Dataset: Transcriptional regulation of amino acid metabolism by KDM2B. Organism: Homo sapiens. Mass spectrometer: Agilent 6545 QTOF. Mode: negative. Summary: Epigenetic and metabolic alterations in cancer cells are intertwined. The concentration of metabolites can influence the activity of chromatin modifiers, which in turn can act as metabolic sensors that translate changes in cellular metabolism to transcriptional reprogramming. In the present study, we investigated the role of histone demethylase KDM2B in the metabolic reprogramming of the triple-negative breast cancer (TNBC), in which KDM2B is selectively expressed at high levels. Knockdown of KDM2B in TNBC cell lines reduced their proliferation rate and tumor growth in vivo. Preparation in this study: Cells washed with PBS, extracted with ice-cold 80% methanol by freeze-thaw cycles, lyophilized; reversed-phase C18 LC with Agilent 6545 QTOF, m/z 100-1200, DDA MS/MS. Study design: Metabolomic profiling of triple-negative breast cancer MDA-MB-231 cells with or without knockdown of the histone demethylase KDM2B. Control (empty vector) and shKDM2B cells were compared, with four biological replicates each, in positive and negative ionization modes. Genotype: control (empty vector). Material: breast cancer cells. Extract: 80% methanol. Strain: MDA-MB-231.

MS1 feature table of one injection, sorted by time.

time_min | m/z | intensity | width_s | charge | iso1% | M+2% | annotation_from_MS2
2.06 | 170.0449 | 7.8e5 | 5 | 1 | 6 | - |
2.06 | 286.0336 | 3.8e5 | 5 | 1 | 7 | - |
2.08 | 115.0023 | 6.8e6 | 6 | 1 | 4 | - |
2.08 | 246.0149 | 5.8e5 | 6 | 1 | 8 | - |
2.09 | 208.0279 | 8.4e5 | 5 | - | - | - | C6H10NO5S-
2.09 | 318.0769 | 6.5e5 | 5 | 1 | 30 | - | C11H16N3O6S-
2.10 | 151.0250 | 8.5e5 | 4 | 1 | 6 | - |
2.10 | 362.1028 | 6.0e5 | 5 | 1 | 16 | - |
2.10 | 432.1255 | 5.4e5 | 3 | 1 | 14 | - |
2.10 | 299.0375 | 3.7e5 | 4 | - | - | - |
2.11 | 289.0675 | 2.1e6 | 4 | 1 | 12 | - |
2.11 | 243.0616 | 1.8e6 | 4 | 1 | 9 | - |
2.11 | 279.0387 | 1.6e6 | 4 | 1 | 9 | 30 |
2.11 | 248.0540 | 1.0e6 | 6 | 1 | 11 | - | C10H11NNaO5-
2.12 | 180.0657 | 1.6e7 | 4 | 1 | 9 | - |
2.12 | 383.1234 | 1.7e6 | 4 | 1 | 21 | 3 | C18H20N2NaO6-
2.12 | 361.1408 | 1.3e6 | 4 | - | - | - | C18H21N2O6-
2.12 | 196.0606 | 5.1e5 | 4 | 1 | 11 | - | C9H10NO4-
2.12 | 238.0248 | 5.0e5 | 6 | 1 | 11 | - |
2.13 | 320.0624 | 3.6e7 | 5 | 1 | 12 | 2 | C11H14NO10-
2.13 | 302.0521 | 3.9e6 | 5 | 1 | 13 | 2 | C11H12NO9-
2.13 | 240.0509 | 5.3e5 | 4 | 1 | 10 | - |
2.15 | 342.0446 | 2.6e6 | 5 | 1 | 12 | 2 |
2.15 | 641.1318 | 6.1e5 | 4 | 1 | 27 | 10 | C22H29N2O20-
2.16 | 117.0179 | 1.4e7 | 4 | 1 | 4 | 1 |
2.16 | 260.0238 | 6.5e5 | 5 | - | - | - |
2.19 | 218.0663 | 5.1e5 | 4 | - | - | - |
2.21 | 148.0062 | 6.5e5 | 5 | - | - | - |
2.21 | 246.0168 | 5.8e5 | 5 | 1 | 8 | - |
2.22 | 303.0841 | 4.3e6 | 5 | 1 | 12 | 2 |
2.24 | 147.0286 | 3.8e5 | 9 | - | - | - |
2.25 | 197.8070 | 1.1e6 | 6 | 1 | 3 | 49 |
2.25 | 195.8101 | 8.5e5 | 6 | 1 | 3 | - |
2.30 | 342.0745 | 5.6e5 | 4 | 1 | 13 | 5 |
2.31 | 320.0922 | 8.8e6 | 4 | 1 | 12 | 4 |
2.31 | 773.1975 | 4.2e5 | 4 | 1 | 30 | 12 |
2.34 | 130.0497 | 7.6e6 | 4 | 1 | 5 | 1 |
2.34 | 88.0390 | 7.6e5 | 4 | - | - | - |
2.34 | 257.0782 | 3.8e5 | 4 | - | - | - | C10H13N2O6-
2.37 | 245.1142 | 4.0e5 | 5 | 1 | 11 | - |
2.41 | 419.0919 | 7.6e5 | 5 | 1 | 16 | 35 | C14H20N6O5S [M+Cl]-
2.42 | 383.1146 | 5.2e6 | 5 | 1 | 15 | 4 |
2.42 | 321.0491 | 6.7e5 | 5 | 1 | 12 | - | C10H14N2O8P-
2.45 | 197.8071 | 6.7e5 | 4 | 1 | 2 | 48 |
2.45 | 195.8101 | 5.2e5 | 4 | 1 | 3 | - |
2.50 | 231.1349 | 4.6e5 | 4 | 1 | 10 | - |
2.51 | 130.0861 | 2.5e6 | 5 | 1 | 7 | - |
2.51 | 175.0409 | 4.2e5 | 33 | - | - | - |
2.52 | 218.0663 | 3.2e6 | 4 | 1 | 9 | 1 |
2.52 | 200.0558 | 1.2e6 | 4 | 1 | 9 | - |
2.56 | 190.0712 | 8.6e5 | 4 | - | - | - |
2.62 | 161.0447 | 7.8e5 | 5 | 1 | 7 | - |
2.63 | 252.0878 | 3.6e5 | 5 | 1 | 12 | - |
2.64 | 199.8044 | 5.9e5 | 8 | - | - | - |
2.64 | 197.8071 | 1.2e6 | 8 | - | - | - |
2.64 | 195.8102 | 9.8e5 | 8 | - | - | - |
2.64 | 159.0096 | 4.9e5 | 139 | - | - | - |
2.73 | 400.0791 | 9.4e5 | 5 | 1 | 14 | 4 |
2.74 | 378.0984 | 2.6e7 | 5 | 1 | 15 | 4 |
2.74 | 757.2023 | 9.7e5 | 3 | 1 | 32 | 13 |
2.83 | 103.0386 | 5.9e5 | 5 | - | - | - |
2.85 | 292.1405 | 8.7e5 | 17 | 1 | 13 | - |
2.89 | 320.0922 | 1.0e6 | 5 | 1 | 11 | 4 |
2.91 | 162.0222 | 5.2e5 | 5 | - | - | - |
2.96 | 267.0742 | 1.5e7 | 4 | 1 | 11 | 1 |
2.96 | 303.0505 | 1.6e6 | 4 | 1 | 11 | 30 |
2.96 | 535.1550 | 4.7e5 | 3 | 1 | 20 | 5 | C20H23N8O10-
2.96 | 312.0949 | 4.3e5 | 5 | - | - | - |
2.97 | 282.0842 | 1.7e6 | 4 | 1 | 10 | - |
2.97 | 129.0181 | 3.9e5 | 5 | - | - | - |
2.99 | 259.1303 | 6.1e5 | 5 | 1 | 13 | - |
3.01 | 664.1194 | 1.1e6 | 5 | 1 | 23 | 5 |
3.05 | 192.0330 | 3.8e6 | 5 | 1 | 6 | 4 |
3.10 | 360.0869 | 1.7e6 | 4 | 1 | 13 | 4 |
3.12 | 201.1235 | 4.6e5 | 4 | - | - | - |
3.19 | 197.8071 | 1.3e6 | 60 | - | - | - |
3.20 | 195.8101 | 1.0e6 | 60 | - | - | - |
3.20 | 199.8044 | 6.2e5 | 60 | - | - | - |
3.24 | 202.0714 | 5.5e5 | 4 | 1 | 10 | - |
3.25 | 200.0558 | 5.5e5 | 5 | 1 | 9 | - |
3.26 | 187.1081 | 3.8e5 | 4 | - | - | - |
3.35 | 131.0336 | 1.1e6 | 5 | 1 | 5 | - |
3.35 | 348.0877 | 8.1e5 | 4 | 1 | 14 | 3 |
3.47 | 115.0386 | 4.7e6 | 6 | 1 | 6 | - |
3.57 | 147.9673 | 1.1e6 | 5 | - | - | - |
3.59 | 462.0674 | 6.5e5 | 4 | 1 | 15 | 3 | C14H18N5O11P [M-H]-
3.64 | 279.0984 | 4.2e5 | 4 | 1 | 14 | - |
3.66 | 174.9552 | 4.8e5 | 60 | - | - | - |
3.69 | 192.0330 | 1.2e6 | 4 | - | - | - |
3.78 | 245.1143 | 5.8e5 | 4 | 1 | 10 | - |
3.80 | 378.0983 | 6.6e5 | 4 | 1 | 15 | 4 |
3.82 | 177.0202 | 9.3e5 | 149 | - | - | - |
3.82 | 232.0586 | 5.0e5 | 5 | - | - | - |
3.83 | 164.0709 | 1.1e7 | 5 | 1 | 10 | - |
3.83 | 101.0038 | 5.4e5 | 187 | - | - | - |
3.83 | 145.0302 | 5.0e5 | 171 | - | - | - |
3.83 | 218.0305 | 4.5e5 | 4 | - | - | - |
3.88 | 489.1298 | 1.6e6 | 4 | 1 | 21 | 3 |
4.04 | 131.0336 | 5.4e5 | 4 | - | - | - |
4.05 | 217.1188 | 9.4e5 | 4 | - | - | - |
4.10 | 432.1085 | 2.3e6 | 5 | 1 | 18 | 3 |
4.10 | 244.1300 | 1.1e6 | 5 | 1 | 10 | - | C10H18N3O4-
4.11 | 541.1614 | 8.3e5 | 5 | 1 | 26 | 4 |
4.13 | 326.1244 | 7.6e5 | 8 | 1 | 17 | - |
4.14 | 279.1349 | 4.2e5 | 4 | 1 | 15 | - |
4.17 | 276.1456 | 4.7e5 | 4 | 1 | 13 | 1 |
4.24 | 245.1143 | 3.7e5 | 4 | 1 | 11 | - | C10H17N2O5-
4.25 | 131.0336 | 5.3e5 | 6 | - | - | - |
4.27 | 489.1297 | 3.7e5 | 4 | 1 | 19 | - |
4.31 | 201.1236 | 2.6e6 | 5 | 1 | 10 | - |
4.33 | 235.1086 | 7.1e5 | 4 | - | - | - |
4.38 | 187.1081 | 5.1e5 | 4 | 1 | 8 | - |
4.40 | 432.1084 | 5.5e5 | 4 | 1 | 15 | 3 |
4.42 | 231.1351 | 9.6e5 | 4 | 1 | 10 | - |
4.48 | 491.1829 | 3.7e5 | 4 | 1 | 22 | - |
4.51 | 259.1296 | 2.4e6 | 4 | 1 | 12 | - |
4.52 | 218.1031 | 7.3e7 | 5 | 1 | 10 | 1 | C9H17NO5 [M-H]-
4.52 | 437.2143 | 1.0e7 | 3 | 1 | 19 | 4 | C18H33N2O10-
4.52 | 254.0798 | 4.3e6 | 5 | 1 | 11 | 31 |
4.52 | 195.8101 | 9.1e5 | 58 | - | - | - |
4.52 | 332.0967 | 7.9e5 | 3 | 1 | 12 | - | C11H17F3NO7-
4.52 | 378.9453 | 7.8e5 | 5 | 1 | 10 | 89 |
4.52 | 286.0910 | 6.4e5 | 5 | 1 | 12 | - | C10H17NNaO7-
4.52 | 244.0993 | 5.4e5 | 5 | - | - | - |
4.52 | 281.0992 | 5.4e5 | 5 | 1 | 11 | - |
4.52 | 146.0812 | 5.0e5 | 5 | - | - | - |
4.52 | 316.0804 | 3.8e5 | 5 | - | - | - |
4.53 | 91.0022 | 6.8e6 | 757 | 1 | 3 | - |
4.53 | 197.8071 | 1.3e6 | 48 | 1 | 2 | 45 |
4.56 | 245.1143 | 1.3e6 | 5 | 1 | 11 | - | C10H17N2O5-
4.56 | 195.0309 | 1.0e6 | 239 | - | - | - |
4.66 | 491.1831 | 6.6e5 | 4 | 1 | 21 | 3 |
4.66 | 231.0443 | 4.9e5 | 5 | 1 | 10 | - |
4.78 | 176.0375 | 3.8e5 | 5 | - | - | - |
4.87 | 251.1039 | 8.3e5 | 4 | 1 | 13 | - |
4.88 | 236.0930 | 6.4e5 | 4 | 1 | 13 | - |
4.90 | 278.1147 | 6.9e5 | 4 | 1 | 14 | - |
4.98 | 117.0543 | 7.6e5 | 5 | 1 | 6 | - |
5.02 | 249.0876 | 7.2e5 | 4 | 1 | 13 | - | C12H13N2O4-
5.02 | 203.0822 | 1.2e7 | 4 | 1 | 13 | - |
5.02 | 407.1722 | 2.1e6 | 3 | 1 | 23 | 4 | C22H23N4O4-
5.02 | 145.0496 | 9.0e5 | 4 | - | - | - |
5.02 | 239.0592 | 5.4e5 | 4 | 1 | 13 | 34 |
5.02 | 271.0700 | 5.0e5 | 5 | 1 | 12 | - | C12H12N2NaO4-
5.16 | 235.1086 | 8.0e5 | 4 | 1 | 12 | - | C12H15N2O3-
5.16 | 197.8071 | 5.5e5 | 31 | 1 | 3 | 50 |
5.19 | 181.0496 | 2.3e6 | 4 | 1 | 10 | - |
5.22 | 195.8101 | 4.5e5 | 31 | - | - | - |
5.25 | 265.1195 | 7.8e5 | 4 | 1 | 13 | 1 | C13H18N2O4 [M-H]-
5.37 | 190.0537 | 3.7e6 | 4 | 1 | 8 | 5 |
5.37 | 293.1150 | 1.8e6 | 4 | 1 | 16 | 2 |
5.37 | 279.0984 | 5.6e5 | 4 | 1 | 13 | - | Asp-Phe, C13H16N2O5 [M-H]-
5.51 | 375.1709 | 7.0e5 | 4 | 1 | 15 | 4 | C15H27N4O5S-
5.57 | 176.0379 | 1.6e6 | 5 | - | - | - |
5.58 | 261.1280 | 4.6e5 | 3 | - | - | - |
5.60 | 229.1556 | 1.6e6 | 4 | 1 | 11 | - |
5.61 | 342.0881 | 2.9e6 | 4 | 1 | 13 | 4 | C12H16N5O5S-
5.61 | 332.0596 | 4.5e5 | 4 | 1 | 12 | 38 |
5.63 | 259.1303 | 6.1e5 | 4 | - | - | - |
5.76 | 525.1661 | 4.7e5 | 4 | 1 | 26 | 3 |
5.81 | 129.0546 | 2.7e7 | 6 | 1 | 7 | 1 |
5.91 | 259.1303 | 7.0e5 | 5 | - | - | - | C11H19N2O5-
5.98 | 525.1661 | 6.2e5 | 4 | 1 | 25 | 3 |
6.02 | 178.0499 | 1.2e6 | 4 | 1 | 10 | - |
6.03 | 96.9587 | 5.4e5 | 3 | - | - | - |
6.18 | 165.0181 | 6.4e5 | 5 | 1 | 8 | - |
6.18 | 96.9681 | 5.7e5 | 11 | - | - | - |
6.18 | 252.0877 | 5.5e5 | 4 | 1 | 12 | - | N-Lactoyl-tyrosine (N-Lac-Tyr), C12H15NO5 [M-H]-
6.21 | 96.9586 | 5.7e5 | 5 | - | - | - |
6.23 | 129.0546 | 2.4e7 | 6 | 1 | 7 | 1 |
6.23 | 651.2931 | 5.1e5 | 4 | 2 | 64 | - |
6.32 | 440.1334 | 1.3e6 | 4 | 1 | 21 | 3 |
6.35 | 407.1935 | 4.0e5 | 4 | 1 | 20 | 3 | C19H27N4O6-
6.41 | 232.1189 | 4.2e6 | 4 | 1 | 10 | - |
6.41 | 278.1246 | 2.2e6 | 4 | 1 | 11 | 1 | C11H20NO7-
6.41 | 263.1402 | 1.2e6 | 4 | 1 | 17 | 1 |
6.41 | 268.0955 | 9.6e5 | 4 | 1 | 10 | 33 |
6.41 | 146.0811 | 7.0e5 | 4 | - | - | - |
6.47 | 121.0281 | 5.5e5 | 8 | 1 | 8 | - |
6.67 | 192.0658 | 2.3e6 | 4 | 1 | 11 | - |
6.72 | 188.0921 | 9.0e5 | 4 | 1 | 7 | - |
6.72 | 96.9586 | 5.6e5 | 340 | - | - | - |
6.75 | 243.1712 | 6.5e5 | 4 | 1 | 11 | - |
6.77 | 159.0651 | 3.9e5 | 6 | 1 | 9 | - |
6.82 | 327.1348 | 6.8e5 | 4 | 1 | 20 | - |
6.94 | 455.0979 | 5.8e5 | 4 | 1 | 17 | 3 | flavin mononucleotide, C17H21N4O9P [M-H]-
7.14 | 165.0181 | 5.0e5 | 4 | 1 | 8 | - |
7.15 | 243.1713 | 3.6e6 | 4 | 1 | 13 | - |
7.22 | 238.0718 | 3.9e5 | 25 | - | - | - |
7.25 | 168.9883 | 1.4e6 | 9 | 1 | 3 | - |
7.25 | 212.9785 | 1.2e6 | 9 | 1 | 5 | - | C4HF7O2 [M-H]-
7.71 | 392.1828 | 5.2e5 | 4 | 1 | 23 | 3 |
7.78 | 333.0922 | 4.5e6 | 4 | 1 | 18 | 4 |
7.78 | 289.1020 | 3.3e6 | 4 | 1 | 17 | - |
7.78 | 369.0687 | 4.0e5 | 4 | 1 | 18 | 38 |
7.86 | 405.2514 | 1.6e6 | 4 | 1 | 24 | 4 |
7.92 | 277.1560 | 3.0e6 | 4 | 1 | 16 | 1 |
8.04 | 392.1659 | 5.9e5 | 5 | 1 | 21 | 4 |
8.05 | 277.1560 | 7.9e5 | 4 | 1 | 15 | 2 | C15H21N2O3-
8.06 | 209.0450 | 1.2e6 | 4 | 1 | 11 | - |
8.06 | 686.2819 | 6.3e5 | 4 | 1 | 30 | 9 |
8.42 | 682.7733 | 4.8e5 | 4 | 2 | 79 | - |
8.47 | 202.1078 | 1.8e6 | 5 | 1 | 10 | - |
8.47 | 173.0810 | 1.3e6 | 7 | 1 | 10 | - |
8.58 | 357.2151 | 6.2e5 | 4 | 1 | 17 | - | C16H29N4O5-
8.67 | 171.0653 | 1.5e6 | 4 | 1 | 9 | - | C8H11O4-
8.73 | 236.0930 | 9.9e5 | 4 | 1 | 15 | - | N-lactoyl-phenylalanine, C12H15NO4 [M-H]-
8.75 | 371.2303 | 9.2e5 | 5 | 1 | 17 | - |
8.82 | 333.0921 | 4.3e5 | 5 | 1 | 16 | - |
9.00 | 642.7850 | 3.8e5 | 4 | 2 | 58 | - |
9.20 | 442.2672 | 1.2e6 | 4 | 1 | 20 | 3 |
9.25 | 144.0654 | 5.1e5 | 5 | - | - | - |
9.25 | 379.0974 | 6.7e5 | 5 | 1 | 17 | - | C17H19N2O6S-
9.33 | 640.1769 | 5.4e5 | 9 | 1 | 30 | 9 |
9.40 | 343.1393 | 5.2e5 | 5 | 1 | 17 | - |
9.44 | 364.1885 | 4.7e5 | 4 | 1 | 19 | 3 |
9.57 | 307.1127 | 6.4e6 | 8 | 1 | 16 | 4 |
9.57 | 351.1024 | 1.7e6 | 5 | 1 | 15 | - |
9.85 | 333.0921 | 4.2e5 | 5 | 1 | 18 | - |
9.95 | 187.0966 | 4.2e6 | 6 | 1 | 10 | - | C9H15O4-
10.02 | 353.0495 | 1.4e7 | 5 | 1 | 20 | 4 |
10.16 | 454.1120 | 7.7e6 | 5 | 1 | 22 | 8 |
10.43 | 454.1119 | 3.9e5 | 5 | 1 | 20 | 9 |
10.47 | 298.9431 | 2.1e6 | 5 | 1 | 4 | - |
10.58 | 323.0140 | 3.7e5 | 203 | - | - | - |
10.76 | 214.1441 | 5.6e5 | 5 | 1 | 13 | - |
10.77 | 454.1119 | 4.6e5 | 5 | 1 | 21 | - |
10.83 | 308.9985 | 4.5e5 | 116 | - | - | - |
10.87 | 264.9916 | 7.5e5 | 34 | 1 | 6 | - |
10.92 | 355.0203 | 3.8e5 | 170 | - | - | - |
10.93 | 296.9977 | 4.4e5 | 21 | 1 | 7 | - |
10.94 | 454.1120 | 1.4e7 | 5 | 1 | 22 | 7 |
11.06 | 201.1127 | 5.8e5 | 5 | 1 | 12 | - |
11.08 | 365.1178 | 9.8e5 | 4 | 1 | 17 | - |
11.24 | 201.1127 | 1.6e6 | 5 | 1 | 11 | - | Sebacic acid, C10H18O4 [M-H]-
11.37 | 373.0108 | 5.1e5 | 146 | 1 | 10 | 11 |
11.37 | 341.0044 | 4.8e5 | 100 | - | - | - |
11.39 | 723.4292 | 7.6e5 | 5 | 1 | 38 | 10 |
11.79 | 291.0071 | 5.0e5 | 21 | - | - | - |
11.89 | 228.1602 | 3.5e6 | 4 | 1 | 13 | 1 |
11.90 | 296.9977 | 3.7e5 | 17 | - | - | - |
12.00 | 256.9855 | 6.3e5 | 10 | 1 | 6 | - |
12.01 | 259.0009 | 4.3e5 | 15 | - | - | - |
12.06 | 96.9586 | 3.9e5 | 8 | - | - | - |
12.12 | 96.9682 | 3.8e5 | 7 | - | - | - |
12.18 | 173.1172 | 4.6e5 | 5 | - | - | - |
12.24 | 96.9587 | 3.8e5 | 4 | - | - | - |
12.30 | 405.0164 | 3.6e5 | 139 | - | - | - |
12.36 | 215.1283 | 1.4e6 | 4 | - | - | - |
12.46 | 514.2853 | 6.6e5 | 5 | 1 | 34 | 4 |
12.53 | 357.0617 | 3.6e5 | 3 | 1 | 21 | - |
12.54 | 314.9886 | 7.9e5 | 7 | 1 | 7 | - |
12.56 | 251.1285 | 6.1e5 | 3 | 1 | 17 | - | C14H19O4-
12.59 | 193.0860 | 1.3e6 | 6 | 1 | 12 | - |
12.61 | 274.9765 | 3.9e5 | 5 | - | - | - |
12.66 | 251.0926 | 1.1e6 | 6 | 1 | 14 | - |
12.66 | 207.1020 | 7.8e5 | 6 | 1 | 12 | - |
12.70 | 881.5260 | 5.9e5 | 4 | 1 | 51 | 13 |
12.76 | 253.1447 | 4.9e5 | 5 | 1 | 15 | - |
12.87 | 391.0012 | 4.3e5 | 103 | - | - | - |
12.89 | 242.1762 | 3.6e7 | 4 | 1 | 14 | 1 |
12.89 | 278.1532 | 7.6e5 | 4 | 1 | 15 | 34 |
12.89 | 310.1637 | 7.0e5 | 4 | 1 | 14 | - |
12.90 | 423.0075 | 4.0e5 | 118 | 1 | 13 | - |
12.98 | 881.5261 | 1.1e6 | 4 | 1 | 48 | 14 |
13.18 | 420.2518 | 3.6e7 | 5 | 1 | 25 | 4 |
13.18 | 374.2456 | 6.3e6 | 5 | 1 | 22 | 3 |
13.18 | 410.2225 | 2.5e6 | 5 | 1 | 22 | 30 |
13.18 | 795.5043 | 6.1e5 | 4 | 1 | 48 | 12 |
13.18 | 785.4756 | 4.2e5 | 4 | 1 | 56 | 45 |
13.31 | 229.1441 | 2.1e6 | 4 | 1 | 14 | - |
13.66 | 309.1713 | 7.6e5 | 5 | 1 | 20 | 2 |
13.68 | 293.1757 | 7.3e5 | 4 | 1 | 20 | - |
13.75 | 256.1921 | 4.4e5 | 4 | 1 | 14 | - |
13.81 | 315.1819 | 7.0e5 | 5 | 1 | 20 | - | C16H27O6-
13.81 | 293.1758 | 6.7e5 | 5 | 1 | 19 | - |
13.84 | 224.0925 | 4.7e5 | 5 | 1 | 13 | - |
13.96 | 194.0817 | 7.1e5 | 4 | - | - | - |
14.14 | 243.1605 | 2.6e6 | 4 | 1 | 14 | - |
14.15 | 514.2853 | 6.1e5 | 5 | 1 | 27 | 5 |
14.22 | 405.0991 | 6.8e5 | 4 | 1 | 29 | - |
14.28 | 285.1261 | 6.0e5 | 6 | 1 | 15 | - |
14.50 | 270.2074 | 7.3e5 | 4 | 1 | 17 | - |
14.57 | 349.0723 | 7.8e6 | 4 | 1 | 22 | 3 |
14.57 | 395.0770 | 1.3e6 | 4 | 1 | 25 | - |
14.68 | 327.1642 | 4.4e5 | 5 | 1 | 17 | 4 |
14.71 | 179.0089 | 3.9e5 | 4 | 1 | 9 | - |
14.86 | 257.1761 | 6.6e5 | 4 | 1 | 15 | - |
14.86 | 481.1308 | 4.0e5 | 4 | 1 | 29 | 6 |
14.94 | 347.0934 | 5.6e5 | 4 | 1 | 23 | - |
14.95 | 387.2863 | 7.6e5 | 4 | 1 | 20 | 3 |
14.95 | 365.0667 | 4.2e5 | 5 | 1 | 20 | - |
15.11 | 277.1812 | 5.1e5 | 5 | 1 | 17 | - |
15.20 | 425.1044 | 1.7e7 | 4 | 1 | 27 | 5 |
15.28 | 277.1921 | 8.9e6 | 4 | 1 | 17 | 1 |
15.28 | 323.1973 | 2.4e6 | 4 | 1 | 20 | 2 |
15.28 | 234.1863 | 9.2e5 | 5 | 1 | 18 | - |
15.28 | 313.1698 | 7.7e5 | 4 | 1 | 16 | 31 |
15.30 | 275.1656 | 9.3e5 | 4 | 1 | 18 | - |
15.48 | 221.1545 | 1.1e6 | 3 | 1 | 15 | - |
15.49 | 271.1917 | 6.2e5 | 4 | 1 | 16 | - |
15.53 | 423.1245 | 6.1e5 | 5 | 1 | 28 | - |
15.59 | 469.0941 | 3.7e5 | 6 | 1 | 27 | - |
15.68 | 305.1871 | 2.3e6 | 5 | 1 | 19 | 2 |
15.68 | 351.1929 | 6.3e5 | 5 | 1 | 19 | 3 |
15.68 | 501.1358 | 6.0e5 | 5 | 1 | 37 | 6 |
15.95 | 250.1452 | 4.4e5 | 4 | - | - | - |
15.99 | 269.2126 | 3.7e5 | 5 | - | - | - |
16.02 | 265.1481 | 9.3e6 | 6 | 1 | 13 | 4 |
16.03 | 285.2071 | 4.4e5 | 5 | 1 | 17 | - |
16.14 | 271.2277 | 6.1e5 | 7 | 1 | 20 | - |
16.19 | 276.1607 | 4.2e5 | 4 | 1 | 18 | - |
16.29 | 297.1531 | 1.8e6 | 14 | 1 | 18 | 5 |
16.38 | 243.1964 | 4.3e5 | 4 | 1 | 15 | - |
16.55 | 309.1739 | 1.1e6 | 6 | 1 | 14 | - |
16.71 | 279.1636 | 5.7e5 | 6 | 1 | 13 | 5 |
16.74 | 377.2003 | 5.4e5 | 4 | 1 | 19 | - |
16.82 | 353.2006 | 5.1e5 | 5 | 1 | 18 | 5 |
16.90 | 257.2122 | 5.0e5 | 4 | 1 | 19 | - |
16.96 | 311.1688 | 3.9e6 | 16 | 1 | 18 | - |
17.01 | 299.2595 | 4.4e5 | 9 | 1 | 17 | 3 |
17.02 | 269.2127 | 5.9e5 | 4 | 1 | 18 | - |
17.33 | 473.2827 | 4.1e5 | 14 | - | - | - |
17.36 | 271.2277 | 2.1e6 | 4 | 1 | 18 | 2 | C16H31O3-
17.38 | 293.1793 | 2.7e6 | 6 | 1 | 15 | 4 |
17.51 | 581.5280 | 6.7e5 | 29 | - | - | - |
17.60 | 325.1849 | 3.1e6 | 19 | 1 | 20 | 4 |
17.65 | 271.2278 | 1.3e6 | 4 | 1 | 17 | - |
17.77 | 285.2437 | 4.5e5 | 4 | 1 | 18 | - | C17H33O3-
17.90 | 297.2431 | 4.1e5 | 4 | 1 | 19 | - |
18.02 | 549.4010 | 5.6e5 | 61 | 1 | 42 | - |
18.05 | 457.3718 | 1.1e6 | 47 | 1 | 31 | 4 |
18.07 | 535.3868 | 1.5e6 | 64 | 1 | 38 | - |
18.07 | 307.1944 | 4.4e5 | 7 | 1 | 19 | 7 |
18.21 | 299.2596 | 1.7e6 | 5 | 1 | 18 | 2 |
18.27 | 339.2004 | 1.1e6 | 12 | 1 | 20 | 5 |
18.27 | 283.2641 | 3.6e5 | 8 | 1 | 20 | - |
18.59 | 116.9987 | 3.8e5 | 31 | - | - | - |
18.63 | 235.0408 | 1.1e6 | 40 | - | - | - |
18.63 | 290.0696 | 5.1e5 | 40 | - | - | - |
18.64 | 119.0315 | 5.8e5 | 59 | - | - | - |
18.65 | 233.0430 | 2.0e6 | 44 | - | - | - |
18.65 | 231.0501 | 1.2e6 | 45 | - | - | - |
18.65 | 246.0625 | 6.4e5 | 45 | - | - | - |
18.66 | 276.0537 | 2.0e6 | 48 | - | - | - |
18.66 | 275.0576 | 1.3e6 | 46 | - | - | - |
18.67 | 204.0167 | 6.3e6 | 40 | - | - | - |
18.67 | 219.0276 | 5.2e6 | 44 | - | - | - |
18.67 | 232.0466 | 2.5e6 | 43 | - | - | - |
18.67 | 249.0205 | 1.9e6 | 34 | - | - | - |
18.67 | 248.0246 | 1.8e6 | 35 | - | - | - |
18.67 | 159.0075 | 1.3e6 | 41 | - | - | - |
18.67 | 150.0252 | 5.5e5 | 48 | - | - | - |
18.67 | 274.0609 | 4.1e5 | 46 | - | - | - |
18.67 | 130.0160 | 4.1e5 | 42 | - | - | - |
18.69 | 104.0193 | 1.1e6 | 46 | - | - | - |
18.69 | 320.0609 | 7.0e5 | 42 | - | - | - |
18.69 | 190.0376 | 5.0e5 | 40 | - | - | - |
18.69 | 321.0571 | 4.3e5 | 41 | - | - | - |
18.69 | 189.0352 | 4.2e5 | 38 | - | - | - |
18.70 | 151.0215 | 1.2e6 | 50 | - | - | - |
18.71 | 205.0133 | 8.8e6 | 40 | 1 | 3 | - |
18.71 | 203.0204 | 1.6e6 | 39 | - | - | - |
18.71 | 277.0498 | 1.4e6 | 48 | - | - | - |
18.71 | 234.0447 | 1.1e6 | 38 | - | - | - |
18.71 | 158.0109 | 9.6e5 | 40 | - | - | - |
18.71 | 174.0233 | 6.8e5 | 45 | - | - | - |
18.71 | 191.0336 | 6.6e5 | 38 | - | - | - |
18.71 | 247.0281 | 6.3e5 | 33 | - | - | - |
18.71 | 319.0640 | 5.5e5 | 41 | - | - | - |
18.71 | 188.0389 | 4.2e5 | 40 | - | - | - |
18.72 | 218.0310 | 5.6e6 | 47 | - | - | - |
18.72 | 105.0158 | 2.4e6 | 47 | - | - | - |
18.72 | 174.9552 | 1.7e6 | 72 | - | - | - |
18.72 | 250.0570 | 3.9e5 | 38 | - | - | - |
18.74 | 140.9927 | 4.9e5 | 64 | - | - | - |
18.76 | 96.9681 | 4.3e5 | 185 | - | - | - |
18.77 | 221.0253 | 1.3e6 | 46 | - | - | - |
18.77 | 179.0137 | 4.7e5 | 32 | 1 | 5 | - |
18.77 | 236.0412 | 4.5e5 | 36 | - | - | - |
18.77 | 237.0377 | 3.8e5 | 36 | - | - | - |
18.77 | 178.0172 | 3.7e5 | 35 | - | - | - |
18.78 | 262.0379 | 4.4e6 | 49 | - | - | - |
18.78 | 263.0344 | 3.0e6 | 49 | - | - | - |
18.78 | 261.0420 | 2.6e6 | 50 | - | - | - |
18.78 | 306.0448 | 1.3e6 | 52 | - | - | - |
18.78 | 220.0290 | 1.2e6 | 45 | - | - | - |
18.78 | 305.0486 | 9.6e5 | 50 | - | - | - |
18.78 | 131.0123 | 5.8e5 | 41 | - | - | - |
18.78 | 304.0526 | 3.8e5 | 51 | - | - | - |
18.80 | 216.0380 | 6.0e5 | 47 | - | - | - |
18.81 | 217.0344 | 2.3e6 | 47 | - | - | - |
18.83 | 260.0456 | 8.3e5 | 49 | - | - | - |
18.84 | 307.0412 | 7.9e5 | 48 | - | - | - |
19.00 | 190.9278 | 1.0e6 | 501 | - | - | - |
19.03 | 146.9374 | 4.9e5 | 448 | - | - | - |
19.73 | 96.9586 | 2.8e6 | 67 | - | - | - |
